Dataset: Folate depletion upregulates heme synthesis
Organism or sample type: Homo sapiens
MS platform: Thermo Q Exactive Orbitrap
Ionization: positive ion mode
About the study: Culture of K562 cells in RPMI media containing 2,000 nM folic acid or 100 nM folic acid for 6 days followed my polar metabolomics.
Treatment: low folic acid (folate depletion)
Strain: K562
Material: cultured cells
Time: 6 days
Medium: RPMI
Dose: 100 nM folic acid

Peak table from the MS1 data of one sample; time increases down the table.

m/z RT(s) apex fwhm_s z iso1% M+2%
305.134 874 1.2e5 22 - - -
241.065 874 1.2e5 24 - - -
116.071 876 9.1e5 24 1 6 -
219.083 876 6.7e5 22 - - -
147.169 876 4.9e5 345 - - -
70.065 876 3.7e5 9 - - -
371.212 876 3.6e5 15 - - -
157.109 876 3.4e5 22 - - -
219.109 876 2.2e5 17 - - -
179.107 876 1.6e5 550 - - -
393.194 876 1.6e5 13 - - -
114.103 876 1.2e5 24 - - -
235.048 876 1.1e5 24 - - -
88.076 876 1.1e5 380 - - -
130.142 876 1.0e5 319 - - -
415.177 876 1.0e5 17 - - -
74.097 879 8.6e5 17 - - -
215.223 879 2.1e5 352 1 18 -
175.093 879 1.3e5 17 - - -
237.081 879 1.1e5 24 - - -
175.181 881 3.3e5 28 - - -
184.124 881 2.2e5 22 - - -
175.106 881 1.8e5 11 - - -
253.096 881 1.1e5 37 - - -
710.076 881 1.0e5 15 - - -
235.057 881 1.0e5 17 - - -
175.128 883 7.8e5 20 - - -
175.136 883 1.0e5 17 - - -
175.130 887 2.0e5 15 - - -
234.185 887 1.3e5 472 - - -
175.112 892 4.2e5 13 - - -
252.163 892 2.9e5 26 2 26 -
714.727 892 1.7e5 9 - - -
714.561 892 1.4e5 17 - - -
175.182 892 1.1e5 9 - - -
129.139 894 1.1e6 17 - - -
119.090 894 1.8e5 544 - - -
714.477 903 1.1e5 11 3 81 -
714.729 907 1.3e5 11 - - -
175.112 907 1.2e5 20 - - -
156.077 916 1.1e5 168 - - -
129.139 938 1.0e6 271 - - -
163.072 946 1.3e5 173 - - -
164.067 951 1.1e5 234 - - -
119.086 977 1.1e5 11 - - -
74.097 981 7.9e5 31 - - -
119.086 986 1.1e5 20 - - -
119.082 1001 1.4e5 28 - - -
119.086 1038 1.2e5 42 - - -
147.077 1043 5.3e5 35 - - -
374.904 1060 1.4e5 195 - - -
128.954 1067 6.2e5 195 - - -
159.169 1084 3.2e5 81 - - -
141.139 1091 1.1e5 90 - - -
89.107 1093 1.8e5 94 - - -
128.954 1095 9.6e5 28 - - -
135.077 1102 3.0e5 31 - - -
128.954 1104 1.0e6 9 - - -
143.040 1104 3.9e5 199 - - -
120.024 1104 1.0e5 133 - - -
105.066 1108 1.3e5 31 - - -
102.013 1110 1.6e5 136 - - -
119.086 1110 1.2e5 79 - - -
296.926 1113 1.8e5 92 - - -
75.055 1117 3.6e5 31 - - -
250.051 1121 1.5e5 20 - - -
234.077 1130 8.4e5 52 - - -
130.958 1130 5.4e5 7 - - -
166.975 1130 1.5e5 22 - - -
162.929 1130 1.3e5 254 - - -
180.964 1132 2.4e5 43 - - -
186.944 1132 2.4e5 43 - - -
128.948 1134 8.8e5 15 - - -
128.992 1134 5.3e5 11 - - -
212.033 1136 5.3e5 39 - - -
261.121 1136 1.5e5 26 - - -
484.896 1136 1.5e5 13 - - -
286.928 1136 1.5e5 37 - - -
128.938 1136 1.5e5 13 - - -
484.844 1136 1.4e5 6 - - -
292.908 1136 1.3e5 13 - - -
159.117 1136 1.2e5 522 - - -
897.756 1136 1.2e5 21 - - -
358.880 1136 1.1e5 11 - - -
128.948 1139 1.5e6 11 - - -
676.811 1139 1.4e6 21 - - -
782.775 1139 1.0e6 21 - - -
826.740 1139 5.9e5 17 - - -
822.794 1139 5.0e5 21 - - -
634.820 1139 5.0e5 17 - - -
526.884 1139 5.0e5 24 - - -
656.802 1139 4.8e5 19 - - -
234.905 1139 4.5e5 26 - - -
687.802 1139 4.4e5 17 - - -
274.895 1139 4.0e5 24 - - -
528.857 1139 3.6e5 19 - - -
128.947 1139 3.6e5 17 - - -
398.885 1139 3.3e5 21 - - -
645.811 1139 3.2e5 21 - - -
425.868 1139 3.1e5 21 - - -
559.856 1139 2.9e5 17 - - -
780.803 1139 2.9e5 13 - - -
866.759 1139 2.9e5 21 - - -
572.806 1139 2.6e5 13 - - -
403.886 1139 2.4e5 21 - - -
954.684 1139 2.3e5 17 - - -
308.886 1139 2.2e5 30 - - -
268.893 1139 2.1e5 37 - - -
950.738 1139 2.1e5 19 - - -
837.721 1139 2.0e5 21 - - -
888.739 1139 1.6e5 17 - - -
990.757 1139 1.5e5 17 - - -
864.783 1139 1.4e5 17 - - -
358.918 1139 1.2e5 15 - - -
822.743 1139 1.1e5 11 - - -
698.793 1141 1.5e6 19 - - -
393.864 1141 1.5e6 21 - - -
358.893 1141 1.4e6 21 - - -
435.855 1141 1.4e6 19 - - -
720.775 1141 1.3e6 19 1 10 -
541.820 1141 1.0e6 19 - - -
698.766 1141 9.8e5 21 - - -
804.759 1141 8.4e5 19 - - -
466.842 1141 8.2e5 21 - - -
742.757 1141 8.0e5 19 - - -
466.856 1141 7.8e5 19 - - -
477.847 1141 7.7e5 17 - - -
561.829 1141 7.5e5 19 - - -
360.878 1141 7.2e5 19 - - -
581.838 1141 7.0e5 21 - - -
539.848 1141 6.6e5 21 - - -
623.829 1141 6.5e5 17 - - -
583.811 1141 6.2e5 15 - - -
550.839 1141 6.2e5 19 - - -
760.793 1141 5.9e5 21 - - -
665.821 1141 5.8e5 17 - - -
718.803 1141 5.5e5 17 - - -
316.188 1141 4.7e5 50 1 23 -
413.874 1141 4.6e5 19 - - -
771.785 1141 4.5e5 15 - - -
729.793 1141 4.4e5 17 - - -
455.865 1141 4.2e5 17 - - -
601.848 1141 4.1e5 17 - - -
716.830 1141 4.1e5 21 - - -
212.936 1141 4.1e5 24 - - -
625.788 1141 3.7e5 15 - - -
848.720 1141 3.2e5 13 - - -
689.774 1141 2.8e5 6 - - -
875.776 1141 2.8e5 11 - - -
791.794 1141 2.8e5 17 - - -
643.839 1141 2.7e5 19 - - -
762.765 1141 2.5e5 19 - - -
731.755 1141 2.3e5 9 - - -
425.366 1141 2.2e5 9 - - -
162.954 1141 1.9e5 39 - - -
886.767 1141 1.8e5 17 - - -
824.766 1141 1.7e5 17 - - -
436.357 1141 1.7e5 19 - - -
932.702 1141 1.7e5 15 - - -
487.869 1141 1.5e5 15 - - -
317.916 1141 1.4e5 17 - - -
700.766 1141 1.4e5 21 - - -
764.739 1143 1.1e6 21 1 20 -
519.840 1143 8.0e5 17 - - -
605.793 1143 7.3e5 17 - - -
497.856 1143 5.0e5 21 - - -
612.838 1143 4.6e5 15 - - -
928.759 1143 4.3e5 19 - - -
696.820 1143 4.0e5 19 - - -
234.908 1143 3.6e5 21 - - -
274.898 1143 3.0e5 21 - - -
740.785 1143 3.0e5 17 - - -
128.944 1143 2.8e5 24 - - -
340.861 1143 2.6e5 21 - - -
813.775 1143 2.6e5 19 - - -
709.784 1143 2.5e5 17 - - -
685.830 1143 2.4e5 21 - - -
835.756 1143 2.2e5 13 - - -
727.820 1143 2.2e5 19 - - -
769.811 1143 2.1e5 15 - - -
910.722 1143 2.0e5 13 - - -
815.748 1143 2.0e5 24 - - -
235.015 1143 1.2e5 17 - - -
570.847 1145 1.6e6 21 1 10 -
464.883 1145 1.3e6 24 - - -
654.830 1145 1.2e6 21 1 11 -
420.867 1145 1.1e6 21 - - -
499.829 1145 9.3e5 21 - - -
354.895 1145 9.3e5 21 - - -
413.860 1145 8.0e5 17 - - -
738.812 1145 7.9e5 19 - - -
603.821 1145 6.7e5 15 - - -
380.899 1145 5.9e5 21 - - -
906.777 1145 4.0e5 19 - - -
678.769 1145 3.8e5 17 - - -
667.794 1145 3.8e5 17 - - -
128.962 1145 3.6e5 19 - - -
711.756 1145 3.2e5 19 - - -
802.784 1145 3.1e5 17 - - -
169.950 1145 3.1e5 24 - - -
